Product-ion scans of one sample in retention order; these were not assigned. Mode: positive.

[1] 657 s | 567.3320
{"ions": [[98.9101, 183], [166.1211, 245], [250.1797, 224], [281.0615, 204], [311.2528, 183], [339.0417, 459], [343.1401, 183], [351.0929, 214], [353.2745, 347], [395.1962, 296], [399.1718, 183], [433.2855, 234], [441.0652, 367], [445.1499, 194], [456.2932, 204], [473.9736, 245], [485.2688, 367], [488.0091, 204], [503.3618, 194], [523.0520, 999], [527.3148, 245], [550.2814, 347]]}

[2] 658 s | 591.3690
{"ions": [[59.0496, 333], [95.0860, 561], [117.0978, 421], [173.1181, 351], [177.1130, 333], [230.1420, 333], [244.8396, 333], [269.9740, 438], [301.1581, 333], [313.1527, 473], [392.1488, 333], [401.1252, 403], [486.1823, 421], [486.9184, 333], [487.7921, 421], [501.3810, 333], [509.0471, 333], [510.1595, 385], [510.2265, 438], [532.9175, 999], [551.3422, 543], [568.3018, 771]]}

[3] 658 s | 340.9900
{"ions": [[93.0720, 388], [95.0884, 223], [109.1077, 204], [111.0035, 243], [126.0916, 233], [137.0345, 252], [145.0960, 213], [155.0766, 999], [175.1435, 262], [187.0833, 213], [188.9881, 233], [197.1065, 233], [215.1445, 223], [217.8771, 243], [282.0545, 378], [283.0591, 339], [284.0501, 359], [285.0468, 204], [301.0736, 548], [301.0857, 320], [324.0964, 213], [324.1860, 436]]}

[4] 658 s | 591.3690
{"ions": [[117.0959, 349], [229.2158, 460], [305.1343, 317], [310.1744, 333], [333.2174, 365], [348.1527, 571], [348.1650, 412], [366.2108, 999], [378.1614, 381], [389.2618, 349], [389.3177, 333], [394.3344, 333], [406.9996, 333], [411.7485, 381], [446.9289, 476], [545.0996, 507], [550.1597, 381], [551.2601, 412], [551.3483, 349], [553.9866, 460], [570.3897, 555], [573.1589, 555]]}

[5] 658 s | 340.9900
{"ions": [[87.0493, 364], [121.0935, 760], [133.0968, 231], [158.9693, 220], [174.8749, 276], [180.8767, 220], [184.0716, 209], [210.9950, 253], [215.1219, 441], [218.9182, 253], [219.1044, 220], [240.8644, 474], [255.1123, 220], [269.1945, 265], [282.0594, 309], [283.0456, 628], [295.1553, 276], [301.0782, 999], [301.2624, 419], [310.1644, 242], [324.1860, 220], [326.2799, 198]]}

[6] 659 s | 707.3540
{"ions": [[193.1345, 9], [279.2321, 8], [301.2775, 10], [354.8536, 9], [419.0221, 11], [465.7396, 13], [496.2364, 13], [516.6747, 9], [547.2992, 9], [566.8554, 26], [575.6202, 11], [584.0912, 11], [591.0634, 9], [624.1867, 9], [625.2593, 8], [642.4442, 9], [649.1605, 9], [665.4780, 8], [673.4142, 9], [694.1320, 9], [701.6759, 9], [707.3640, 999]]}

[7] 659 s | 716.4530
{"ions": [[89.0588, 23], [97.0967, 87], [117.0916, 22], [135.0108, 23], [247.0686, 74], [250.2012, 20], [295.1525, 21], [296.1292, 20], [317.8782, 26], [341.0550, 23], [369.2465, 20], [385.1864, 26], [420.1440, 30], [450.3204, 28], [483.2420, 22], [586.0600, 23], [676.4086, 20], [716.4566, 999]]}

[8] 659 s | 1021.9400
{"ions": [[281.0986, 41], [538.1503, 41], [553.0502, 52], [557.2160, 41], [563.1940, 52], [635.1583, 39], [693.4573, 58], [763.8281, 140], [891.0170, 56], [901.1186, 45], [941.8718, 39], [954.2631, 67], [975.4059, 47], [976.3594, 64], [976.8468, 43], [1021.9423, 999]]}

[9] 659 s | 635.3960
{"ions": [[51.9261, 345], [84.0088, 222], [158.9583, 222], [241.1308, 999], [259.0918, 383], [289.1840, 321], [335.2437, 284], [341.2315, 284], [418.2583, 629], [474.9237, 333], [475.8731, 395], [499.2879, 284], [508.5284, 333], [540.3538, 247], [548.0483, 234], [553.8962, 679], [589.8824, 308], [592.3128, 308], [596.2020, 247], [607.3690, 284], [623.1517, 358], [623.4741, 247]]}

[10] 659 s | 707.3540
{"ions": [[100.1218, 9], [178.9976, 6], [199.8562, 10], [272.8046, 8], [307.1766, 7], [324.0464, 8], [406.9502, 9], [426.4954, 7], [453.3678, 7], [465.2260, 7], [472.2100, 8], [557.3479, 7], [564.9619, 7], [588.4263, 14], [623.3218, 8], [649.4735, 6], [667.0450, 8], [672.4429, 7], [673.4464, 6], [688.0997, 6], [691.6721, 10], [707.3642, 999]]}

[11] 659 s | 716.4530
{"ions": [[89.0607, 187], [123.1137, 38], [133.0873, 36], [149.0235, 53], [216.0818, 55], [265.1596, 40], [350.1313, 34], [352.1428, 34], [363.1336, 44], [373.2671, 38], [396.1375, 36], [425.3123, 53], [454.7695, 50], [468.4003, 38], [494.4835, 44], [495.2486, 50], [497.0670, 34], [548.1453, 38], [554.2617, 50], [636.0052, 38], [658.3719, 42], [716.4620, 999]]}

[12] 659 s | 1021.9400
{"ions": [[306.1292, 240], [379.1993, 267], [573.2798, 320], [619.7325, 627], [742.3699, 253], [751.5500, 240], [849.3412, 999], [910.8404, 293], [936.0933, 267], [947.2151, 280], [963.7337, 253]]}

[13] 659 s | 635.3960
{"ions": [[207.1753, 50], [212.1151, 42], [261.0836, 28], [291.1588, 26], [335.1723, 53], [357.2993, 28], [367.0130, 29], [367.0731, 29], [401.9084, 29], [409.3337, 26], [417.2464, 31], [455.1080, 46], [473.0685, 28], [475.3108, 28], [495.8430, 57], [555.1016, 28], [563.3167, 28], [590.3842, 31], [594.1077, 42], [604.3671, 29], [608.4070, 33], [635.4053, 999]]}

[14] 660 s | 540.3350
{"ions": [[90.9760, 242], [102.0735, 484], [117.0956, 284], [117.9576, 221], [133.0920, 200], [145.1021, 189], [173.1204, 221], [175.1308, 200], [176.1327, 210], [218.1599, 347], [222.1885, 189], [280.9236, 242], [287.9817, 210], [308.9518, 200], [350.2685, 210], [373.1315, 526], [398.2127, 379], [440.1296, 337], [450.1137, 242], [477.0379, 252], [501.1449, 252], [522.3428, 999]]}

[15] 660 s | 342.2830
{"ions": [[109.0970, 371], [116.0588, 216], [119.0523, 227], [121.0989, 237], [125.1306, 196], [165.0206, 247], [173.0945, 319], [175.0664, 361], [175.1119, 206], [203.1469, 309], [239.0408, 206], [256.2138, 371], [298.0963, 257], [301.0321, 288], [301.0622, 299], [301.0852, 979], [301.2675, 834], [302.0807, 843], [303.2520, 299], [324.2609, 299], [324.2930, 257], [327.3100, 999]]}

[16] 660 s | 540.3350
{"ions": [[117.0915, 521], [119.1002, 352], [134.0584, 296], [149.0282, 436], [160.1374, 352], [187.1080, 352], [248.0707, 422], [253.0874, 999], [256.1080, 619], [265.1949, 310], [275.7196, 380], [299.1984, 380], [320.8666, 366], [321.2537, 352], [377.2613, 296], [385.1794, 323], [385.1896, 296], [399.1498, 366], [441.2844, 352], [499.2849, 380], [504.2986, 352], [531.2648, 394]]}

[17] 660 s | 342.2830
{"ions": [[116.0448, 217], [123.1239, 421], [155.0758, 518], [156.9760, 301], [161.0546, 217], [171.1171, 241], [193.0922, 686], [203.1658, 229], [213.0823, 794], [215.1430, 241], [229.0683, 217], [255.2849, 313], [257.1130, 361], [258.2202, 301], [301.0622, 241], [301.0782, 999], [301.2470, 229], [302.2374, 217], [326.9553, 217]]}

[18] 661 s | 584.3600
{"ions": [[131.0509, 481], [133.0947, 537], [187.0416, 388], [255.9258, 611], [302.0695, 685], [307.2949, 444], [366.1195, 407], [377.0124, 388], [382.1220, 647], [386.1851, 407], [441.3228, 537], [456.2953, 500], [462.0959, 388], [499.2167, 740], [509.3388, 647], [518.3948, 888], [543.2534, 426], [545.3441, 388], [563.6937, 999]]}

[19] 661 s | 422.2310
{"ions": [[89.0677, 72], [100.0376, 166], [142.9417, 44], [156.9784, 57], [198.1215, 50], [242.2988, 106], [299.1666, 53], [313.1949, 41], [324.2913, 999], [325.2958, 299], [333.2323, 46]]}

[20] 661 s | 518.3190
{"ions": [[130.0446, 408], [133.0609, 380], [139.1105, 352], [157.0451, 310], [162.1115, 324], [275.1280, 436], [283.8492, 506], [324.0645, 830], [343.2223, 324], [356.0140, 310], [362.1069, 394], [378.2583, 324], [390.1399, 394], [397.1339, 830], [418.9723, 999], [427.2287, 380], [459.1246, 366], [459.3205, 914], [477.3087, 619], [477.3523, 929], [479.2082, 661], [500.2923, 366]]}

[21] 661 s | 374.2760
{"ions": [[73.0455, 157], [155.1456, 138], [164.9213, 63], [175.0661, 72], [251.0417, 80], [254.1812, 72], [266.9643, 80], [267.0005, 401], [268.0016, 999], [268.9998, 999], [269.9991, 63], [277.2246, 116], [284.0444, 121], [333.2269, 135], [333.2773, 105], [334.2267, 160], [347.2669, 72], [356.0648, 74], [356.0832, 107], [357.0580, 141], [357.0698, 220], [357.2303, 63]]}

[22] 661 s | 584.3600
{"ions": [[99.0770, 396], [175.1281, 791], [177.1062, 415], [226.9164, 641], [246.1450, 471], [247.0604, 791], [277.9663, 396], [283.1641, 396], [300.2580, 433], [327.1595, 377], [410.1808, 528], [447.2076, 509], [460.7977, 490], [466.2921, 999], [471.1606, 396], [499.1050, 735], [500.3199, 490], [508.4910, 452], [531.5682, 433], [540.0936, 791], [543.3200, 396], [561.3624, 490]]}

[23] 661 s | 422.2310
{"ions": [[71.0840, 50], [100.0386, 58], [187.0351, 41], [242.2809, 81], [324.2920, 999], [325.2989, 300], [344.2267, 42], [390.4137, 110]]}

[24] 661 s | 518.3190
{"ions": [[59.0485, 204], [151.1060, 211], [177.0923, 333], [205.1307, 149], [210.1563, 238], [220.1811, 238], [242.8475, 177], [281.0567, 170], [348.0858, 517], [367.1012, 149], [375.2070, 163], [383.2090, 170], [395.1193, 200], [396.1955, 347], [397.1375, 999], [414.2902, 170], [437.1664, 163], [438.1608, 616], [459.3161, 183], [478.2304, 197], [478.3379, 217], [500.3781, 163]]}

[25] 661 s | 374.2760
{"ions": [[73.0483, 77], [74.0554, 59], [112.0441, 64], [152.8989, 61], [178.0485, 79], [197.1312, 84], [216.9472, 92], [251.9709, 120], [252.9617, 146], [266.9975, 315], [267.0116, 133], [267.9051, 67], [267.9930, 323], [268.0094, 999], [268.9880, 221], [268.9997, 235], [269.9796, 79], [315.1610, 84], [356.0684, 110], [357.0587, 97], [357.0743, 208], [358.0847, 72]]}

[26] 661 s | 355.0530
{"ions": [[58.0290, 102], [73.0395, 97], [73.0477, 322], [87.0536, 166], [93.0703, 140], [103.0139, 102], [103.0468, 107], [161.1386, 124], [165.0772, 102], [165.8806, 118], [215.8678, 129], [225.0881, 124], [234.0528, 113], [241.1586, 118], [250.9774, 145], [254.8757, 435], [257.2868, 242], [266.9999, 999], [267.9948, 107], [269.2197, 124], [315.1011, 177], [334.9217, 166]]}

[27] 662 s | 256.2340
{"ions": [[72.0513, 190], [100.9720, 438], [102.0934, 999], [103.0938, 215], [103.0998, 336], [105.0681, 171], [116.0622, 314], [116.1071, 876], [116.1131, 789], [117.1052, 171], [128.1043, 219], [130.1202, 788], [130.1253, 238], [135.1159, 190], [145.1021, 171], [198.1261, 190], [200.2411, 409], [211.0585, 247], [211.0992, 438], [228.1723, 181], [250.1317, 190]]}

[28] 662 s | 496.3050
{"ions": [[99.0777, 411], [145.0865, 451], [175.1393, 549], [189.1279, 392], [219.2184, 431], [233.1702, 431], [247.1587, 411], [256.2693, 490], [265.1014, 490], [281.2219, 960], [296.0917, 411], [325.1092, 607], [343.2298, 999], [376.1624, 588], [389.2072, 392], [415.1202, 392], [436.1960, 510], [445.0481, 490], [449.4365, 843], [454.4810, 666], [455.2461, 470], [461.3186, 470]]}

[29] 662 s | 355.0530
{"ions": [[73.0488, 999], [74.0481, 266], [121.1008, 143], [133.1076, 221], [143.0041, 260], [143.9564, 156], [149.0564, 136], [164.8696, 136], [193.0797, 130], [193.1248, 143], [219.1262, 188], [227.8729, 188], [241.1032, 143], [250.9787, 169], [251.9697, 448], [254.8730, 448], [266.9978, 773], [267.9983, 212], [273.8819, 156], [278.8517, 182], [293.1438, 162], [294.1795, 156]]}

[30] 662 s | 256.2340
{"ions": [[57.0724, 247], [68.0559, 86], [88.0777, 137], [88.9086, 61], [95.0824, 102], [95.0898, 130], [102.0913, 159], [102.0964, 115], [116.1091, 999], [117.1111, 66], [118.9614, 86], [119.0816, 58], [125.0962, 58], [128.1072, 86], [130.1164, 71], [130.1233, 109], [130.1299, 74], [142.1298, 71], [155.0626, 81], [210.1412, 91], [215.1522, 56], [251.7950, 66]]}

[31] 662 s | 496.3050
{"ions": [[115.0792, 262], [129.0795, 369], [172.0336, 321], [175.0980, 262], [177.0748, 369], [185.0759, 250], [196.1020, 321], [207.1087, 547], [236.1165, 285], [276.1986, 666], [283.1873, 297], [293.2193, 333], [297.1329, 285], [341.1974, 250], [344.2358, 285], [349.2910, 476], [355.9526, 274], [391.0113, 369], [404.3559, 357], [409.2407, 262], [433.4210, 381], [435.3409, 999]]}

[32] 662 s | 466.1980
{"ions": [[149.0998, 79], [193.0634, 40], [224.9496, 360], [272.2716, 55], [277.2001, 77], [382.2818, 47], [384.1638, 43], [385.1815, 999], [385.3103, 64], [422.1987, 40], [422.2303, 591], [422.2451, 262], [423.2449, 57], [425.2162, 40], [431.2725, 42], [448.3570, 43], [466.1976, 47]]}

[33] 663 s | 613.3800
{"ions": [[89.0550, 300], [111.0791, 328], [121.1016, 285], [133.0877, 999], [177.1026, 285], [276.1793, 357], [319.0960, 342], [327.1095, 300], [337.0969, 328], [343.2260, 371], [371.2242, 328], [385.1603, 300], [386.7902, 500], [390.6727, 300], [415.2591, 385], [529.6877, 300], [530.9793, 342], [564.6711, 342], [568.1973, 300], [570.3727, 385], [573.1062, 342], [577.3931, 300]]}

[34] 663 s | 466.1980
{"ions": [[96.9611, 67], [224.9454, 172], [224.9573, 81], [225.9506, 63], [226.9726, 50], [320.1915, 45], [321.2234, 45], [349.9680, 49], [359.1716, 112], [368.2366, 41], [385.1785, 999], [385.2051, 45], [400.2081, 43], [415.1519, 84], [422.2338, 576], [423.2349, 103], [423.2579, 73], [425.3112, 73], [426.2001, 47], [466.1978, 76]]}

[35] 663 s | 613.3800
{"ions": [[107.0854, 308], [133.0893, 513], [147.1116, 449], [177.1141, 999], [223.1604, 269], [283.0600, 487], [305.9350, 551], [309.1873, 257], [315.2889, 449], [327.1896, 500], [371.2255, 308], [372.2812, 257], [385.1737, 295], [414.9239, 359], [415.2495, 321], [415.2651, 359], [435.2096, 282], [444.2217, 308], [468.0995, 487], [473.2956, 321], [510.4729, 333], [572.2164, 269]]}

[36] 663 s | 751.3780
{"ions": [[209.0808, 999], [289.1419, 488], [296.1434, 644], [303.2708, 422], [406.4782, 422], [410.8746, 577], [501.6909, 400], [524.6558, 622], [548.3903, 599], [565.1666, 488], [566.3310, 400], [607.2158, 400], [648.9294, 755], [658.4074, 577], [678.2760, 466], [682.7754, 422], [691.4955, 422], [693.0352, 422], [705.4789, 422], [711.3257, 400], [714.2316, 555], [715.4634, 622]]}

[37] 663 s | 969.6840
{"ions": [[484.9651, 10], [493.2397, 9], [513.2643, 12], [539.3328, 9], [551.9260, 11], [593.3406, 9], [657.1867, 9], [658.1854, 13], [677.5836, 10], [681.8882, 9], [729.0072, 9], [754.2646, 12], [837.1550, 12], [853.4124, 13], [869.1447, 17], [879.0991, 11], [950.7380, 9], [953.3135, 10], [961.5694, 10], [969.6733, 999]]}

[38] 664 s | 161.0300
{"ions": [[67.0528, 44], [77.0328, 69], [77.0432, 229], [79.0548, 101], [89.0381, 181], [90.0441, 137], [90.0499, 290], [90.0546, 79], [91.0502, 73], [92.0260, 44], [101.0474, 202], [102.0445, 161], [103.0538, 249], [105.0676, 82], [105.0791, 60], [118.0406, 999], [119.0490, 49], [133.0619, 53], [133.0682, 121], [146.0855, 53], [146.0970, 48], [159.0959, 44]]}

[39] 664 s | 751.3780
{"ions": [[105.0706, 545], [193.0814, 522], [225.0530, 749], [225.1055, 772], [277.1562, 409], [321.2511, 409], [403.2672, 431], [407.0427, 454], [442.1275, 409], [459.3249, 590], [460.2081, 409], [553.1493, 681], [627.9430, 431], [667.3732, 454], [688.7654, 431], [710.4031, 999], [710.9697, 772], [716.0888, 953], [716.1906, 409], [720.9221, 545], [721.2288, 454], [742.9351, 885]]}

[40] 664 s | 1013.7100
{"ions": [[485.2055, 42], [490.9166, 56], [562.7601, 67], [659.3864, 44], [700.1214, 46], [726.1246, 42], [812.6691, 49], [846.1608, 56], [851.8055, 42], [877.2188, 65], [995.4783, 49], [996.9876, 49], [1004.8521, 49], [1013.7100, 999]]}

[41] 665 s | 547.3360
{"ions": [[159.1380, 339], [174.2267, 321], [189.1354, 500], [195.1023, 535], [237.1556, 999], [297.1115, 392], [313.7339, 321], [328.2267, 321], [331.2117, 482], [335.2064, 428], [361.2218, 339], [397.2903, 553], [425.3131, 374], [428.8789, 517], [445.1990, 446], [457.2552, 357], [465.2971, 464], [466.9730, 696], [507.3771, 357], [511.9599, 589], [514.7990, 749], [518.3454, 357]]}

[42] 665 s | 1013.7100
{"ions": [[265.1075, 442], [496.3366, 384], [693.0308, 596], [698.1422, 999], [753.4460, 538], [799.0371, 384], [801.4744, 403], [866.5206, 653], [955.8471, 384], [967.8052, 346], [972.2024, 346], [980.7954, 519], [1004.3744, 346]]}

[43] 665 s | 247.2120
{"ions": [[67.0576, 64], [78.0452, 76], [79.0537, 169], [79.0593, 81], [81.0703, 198], [83.0643, 94], [91.0534, 239], [93.0703, 142], [105.0768, 86], [107.0882, 506], [119.0852, 79], [119.0902, 79], [121.0984, 262], [121.1039, 231], [124.0888, 999], [135.1123, 97], [136.1190, 99], [148.0844, 198], [149.0985, 112], [165.1245, 79], [203.0871, 69], [207.0265, 148]]}

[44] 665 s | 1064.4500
{"ions": [[387.7909, 111], [487.1032, 216], [733.3167, 133], [743.2670, 166], [751.3723, 116], [762.4278, 127], [778.4735, 398], [842.8250, 122], [918.6248, 304], [976.0719, 99], [1020.0458, 111], [1064.4487, 999]]}

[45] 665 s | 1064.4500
{"ions": [[277.1063, 288], [367.1383, 318], [375.1958, 303], [482.8439, 273], [517.1052, 303], [628.9268, 713], [643.2591, 273], [711.2624, 410], [721.8322, 288], [770.6224, 318], [775.3428, 364], [796.0062, 273], [809.9402, 303], [864.9883, 303], [888.2545, 273], [896.3918, 440], [906.7367, 273], [917.0453, 334], [934.3240, 758], [962.9452, 303], [964.5315, 303], [1012.9434, 999]]}

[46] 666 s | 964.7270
{"ions": [[101.1025, 38], [117.0924, 261], [175.1278, 99], [175.1382, 112], [233.1744, 73], [233.1844, 48], [233.1975, 41], [234.1866, 52], [291.2195, 68], [425.3121, 53], [576.8552, 38], [599.4273, 36], [700.8696, 90], [834.9200, 62], [854.9393, 41], [856.4386, 41], [860.5736, 49], [871.2149, 115], [889.6749, 44], [946.4406, 41], [947.6968, 134], [964.7174, 999]]}

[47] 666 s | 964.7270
{"ions": [[175.1373, 218], [175.1495, 50], [223.0761, 43], [233.1714, 68], [233.1831, 74], [234.1921, 64], [272.1813, 48], [291.2055, 45], [291.2195, 32], [349.2644, 80], [407.2727, 50], [407.2963, 42], [407.3113, 36], [409.3054, 34], [435.2298, 44], [626.7559, 100], [744.5781, 39], [836.3791, 36], [882.9492, 38], [947.6860, 50], [948.7094, 45], [964.7189, 999]]}

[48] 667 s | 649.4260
{"ions": [[81.0581, 500], [190.9211, 186], [211.1195, 264], [226.0713, 206], [236.1193, 343], [303.1534, 186], [326.8986, 186], [335.0557, 235], [374.3376, 999], [407.1537, 206], [443.2523, 186], [490.8947, 196], [508.0040, 294], [545.3289, 196], [547.2029, 245], [590.4230, 196], [599.3553, 196], [621.0402, 500]]}

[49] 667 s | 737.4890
{"ions": [[196.0738, 461], [213.1130, 423], [309.2155, 346], [310.0364, 346], [311.8645, 442], [402.2722, 403], [452.2565, 576], [457.2521, 384], [537.9769, 384], [551.3142, 999], [551.6484, 346], [555.0160, 922], [590.4062, 576], [604.5350, 403], [641.5399, 576], [656.9583, 423], [694.9957, 346], [710.4084, 384], [724.4193, 538], [727.0953, 346], [728.8743, 365]]}

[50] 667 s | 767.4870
{"ions": [[98.9209, 40], [193.1633, 150], [380.9629, 53], [381.2419, 27], [388.1010, 26], [413.1439, 26], [465.3225, 26], [471.4471, 53], [487.3216, 37], [591.8862, 26], [602.4100, 47], [617.3239, 29], [637.0366, 26], [639.3300, 27], [642.3276, 34], [644.9332, 73], [654.2424, 30], [681.0105, 26], [686.9667, 64], [724.5411, 26], [750.5124, 44], [767.4886, 999]]}

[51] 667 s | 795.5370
{"ions": [[141.0562, 949], [279.0234, 999], [319.9093, 500], [347.1629, 525], [390.9223, 450], [467.2076, 599], [473.1774, 525], [481.1925, 525], [597.3223, 475], [621.0756, 649], [714.9624, 749], [758.1425, 549], [778.1893, 450], [780.5842, 649], [787.5048, 575]]}

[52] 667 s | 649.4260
{"ions": [[168.0988, 463], [181.0400, 58], [319.2154, 58], [325.0097, 58], [331.8154, 78], [338.3042, 146], [372.1932, 58], [387.2625, 65], [425.2367, 81], [447.7091, 65], [468.0964, 117], [477.1631, 58], [478.8481, 61], [478.9524, 58], [525.0566, 58], [549.3817, 81], [563.3489, 104], [575.2121, 65], [582.1689, 120], [608.3892, 65], [609.3654, 58], [649.4332, 999]]}

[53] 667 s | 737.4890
{"ions": [[171.0626, 477], [227.1216, 409], [228.1815, 932], [299.1455, 454], [299.9673, 590], [314.1914, 749], [323.0878, 454], [326.1084, 500], [339.2414, 523], [369.3145, 772], [407.2997, 431], [420.2697, 727], [518.9376, 613], [519.2622, 431], [525.1089, 545], [593.3755, 477], [608.3204, 590], [673.2158, 568], [685.5261, 477], [696.9902, 999], [701.5705, 454], [719.4265, 636]]}

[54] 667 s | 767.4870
{"ions": [[192.1401, 98], [273.0816, 98], [377.0534, 88], [456.2388, 93], [489.1734, 88], [495.8051, 128], [577.0474, 88], [595.0035, 98], [600.7142, 103], [605.0070, 98], [605.2125, 103], [657.3807, 98], [665.8854, 128], [667.3490, 93], [688.2713, 93], [696.1934, 196], [767.4764, 999]]}

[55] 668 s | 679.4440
{"ions": [[85.0416, 40], [141.9650, 27], [261.0831, 24], [389.2789, 24], [521.3947, 32], [525.5224, 24], [525.8022, 80], [527.3694, 37], [550.2470, 32], [589.1498, 28], [600.2891, 32], [612.3703, 52], [620.9329, 37], [639.8851, 79], [643.8334, 25], [648.9033, 24], [659.3618, 24], [666.4949, 45], [667.9780, 31], [679.4534, 999]]}

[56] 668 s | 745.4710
{"ions": [[213.0737, 40], [233.0826, 44], [307.0189, 46], [364.1948, 46], [407.0754, 52], [417.8510, 106], [429.2947, 66], [463.3433, 50], [544.7200, 46], [554.8936, 66], [586.0153, 42], [595.5163, 64], [607.3448, 110], [612.3347, 66], [629.1375, 44], [629.2304, 42], [658.1078, 64], [683.7333, 62], [695.3787, 46], [704.3663, 56], [727.9361, 50], [745.4776, 999]]}

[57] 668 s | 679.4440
{"ions": [[79.0519, 328], [117.9512, 459], [285.1859, 328], [329.1838, 295], [365.7467, 786], [390.9790, 344], [429.2808, 328], [434.0071, 524], [446.9429, 344], [465.3173, 409], [476.7370, 311], [479.3070, 393], [502.7730, 295], [526.2841, 377], [537.3839, 328], [552.7455, 459], [553.3083, 999], [560.3208, 344], [594.4518, 409], [633.5063, 999], [642.3807, 426], [663.2798, 311]]}

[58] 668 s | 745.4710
{"ions": [[131.1073, 41], [183.2102, 39], [210.9168, 137], [289.1814, 44], [296.2026, 44], [377.7636, 39], [399.2323, 44], [467.7896, 67], [568.0168, 192], [574.9033, 52], [578.2858, 52], [580.2662, 39], [599.3542, 54], [610.2897, 48], [652.9273, 63], [663.0023, 50], [688.5275, 39], [723.7560, 72], [724.4086, 57], [727.9635, 52], [745.4758, 999]]}

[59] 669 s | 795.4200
{"ions": [[195.0795, 49], [226.8597, 38], [264.1500, 34], [270.0708, 31], [348.1574, 42], [402.1996, 33], [430.2756, 31], [457.8582, 42], [461.1430, 54], [510.8302, 33], [517.8785, 31], [557.4187, 31], [578.8788, 34], [696.6718, 33], [705.3449, 36], [713.1598, 65], [729.6204, 33], [755.0345, 33], [755.9474, 39], [759.7933, 34], [765.9898, 65], [795.4242, 999]]}

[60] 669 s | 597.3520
{"ions": [[89.0676, 209], [105.0768, 231], [117.0870, 102], [122.0694, 116], [177.0946, 102], [211.1147, 121], [271.1029, 107], [285.1766, 102], [331.2285, 125], [382.8842, 98], [385.1736, 98], [401.1683, 111], [438.6919, 121], [454.7072, 102], [486.0164, 93], [487.3653, 111], [496.3445, 167], [512.3044, 186], [528.2286, 121], [553.0122, 98], [575.9056, 102], [597.3460, 999]]}

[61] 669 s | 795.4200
{"ions": [[133.0901, 22], [171.0675, 24], [275.9744, 16], [330.0858, 17], [385.1856, 16], [493.2322, 18], [495.8635, 30], [513.7632, 21], [553.1301, 26], [589.2968, 19], [602.3843, 19], [607.1570, 18], [618.9761, 17], [619.4235, 16], [668.3683, 24], [669.3881, 23], [697.9603, 20], [711.3710, 17], [714.9422, 19], [749.3940, 20], [767.4402, 17], [795.4178, 999]]}

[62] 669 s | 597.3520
{"ions": [[115.1176, 471], [131.0771, 773], [212.1003, 773], [302.1856, 565], [303.2354, 434], [311.1152, 490], [369.2109, 584], [384.2191, 471], [409.2597, 999], [413.2132, 546], [418.7245, 528], [428.9037, 452], [434.9637, 546], [435.1480, 565], [436.9714, 452], [438.2238, 546], [443.3284, 490], [487.3231, 452], [500.4115, 679], [551.3840, 509], [554.4689, 528], [567.8632, 546]]}

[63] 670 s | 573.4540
{"ions": [[105.0205, 219], [112.1150, 508], [176.0657, 248], [235.1569, 112], [249.1936, 112], [292.1898, 136], [292.2079, 999], [316.1742, 136], [320.2310, 171], [334.0657, 124], [385.2496, 148], [391.2871, 142], [430.1299, 106], [471.7297, 177], [473.3895, 106], [493.0106, 130], [501.2737, 183], [523.2664, 130], [530.0959, 124], [546.0397, 118], [559.2340, 118], [562.6008, 142]]}

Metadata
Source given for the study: cover crops
Preparation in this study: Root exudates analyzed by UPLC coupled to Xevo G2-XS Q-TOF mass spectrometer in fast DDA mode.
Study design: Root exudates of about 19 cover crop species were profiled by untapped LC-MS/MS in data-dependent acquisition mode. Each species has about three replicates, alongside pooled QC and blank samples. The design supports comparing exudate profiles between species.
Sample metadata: material: root exudate
Dataset: CoverCrop RootExudates LCMS/MS DDA
